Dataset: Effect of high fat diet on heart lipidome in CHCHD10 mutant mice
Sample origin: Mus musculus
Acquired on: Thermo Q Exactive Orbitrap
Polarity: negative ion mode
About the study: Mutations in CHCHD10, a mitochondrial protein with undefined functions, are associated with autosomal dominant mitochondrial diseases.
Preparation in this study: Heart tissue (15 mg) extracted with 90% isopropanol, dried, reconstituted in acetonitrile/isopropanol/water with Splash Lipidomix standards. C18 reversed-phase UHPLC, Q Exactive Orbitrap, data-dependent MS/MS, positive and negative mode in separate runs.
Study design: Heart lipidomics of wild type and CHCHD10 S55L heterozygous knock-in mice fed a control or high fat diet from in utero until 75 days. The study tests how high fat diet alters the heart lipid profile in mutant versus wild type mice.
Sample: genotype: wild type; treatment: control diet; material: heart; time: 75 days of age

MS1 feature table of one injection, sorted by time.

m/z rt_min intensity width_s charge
1047.5459 5.46 3.0e5 6 1
598.2553 5.46 2.2e5 8 1
636.2537 5.46 2.2e5 8 1
630.2359 5.46 1.5e5 8 -
584.2372 5.46 1.4e5 7 -
485.2670 5.46 1.3e5 8 1
1023.5457 5.46 1.2e5 6 1
1077.5596 5.46 1.1e5 6 1
631.3364 5.46 1.1e5 8 1
648.2084 5.46 8.6e4 7 -
1053.5588 5.46 8.6e4 6 -
221.1544 5.46 7.1e4 27 -
585.2566 5.48 3.6e5 8 1
620.2610 5.48 1.9e5 6 1
620.2361 5.48 1.1e5 8 -
503.3161 5.48 1.1e5 9 -
596.3336 5.48 1.0e5 6 -
518.2504 5.48 8.6e4 7 -
526.3860 5.50 1.2e5 7 1
367.2157 5.52 1.3e5 8 1
637.3293 5.54 4.6e5 9 1
653.3014 5.54 4.1e5 7 1
267.1965 5.54 3.7e5 7 1
639.2779 5.54 9.5e4 7 -
591.2873 5.56 2.6e5 9 1
566.3119 5.56 2.3e5 8 1
539.2934 5.56 1.3e5 8 1
1087.5969 5.56 7.3e4 14 -
732.4247 5.56 6.4e4 6 -
1019.6110 5.58 4.1e5 8 1
700.3055 5.58 3.9e5 9 1
1151.6502 5.58 2.9e5 6 1
648.2920 5.58 2.9e5 8 -
995.6110 5.58 2.5e5 7 1
387.2151 5.58 2.1e5 7 1
838.5604 5.58 1.7e5 6 1
1100.6534 5.58 1.5e5 7 1
301.2171 5.58 1.3e5 7 -
545.2698 5.58 9.9e4 7 -
710.2597 5.58 8.7e4 7 -
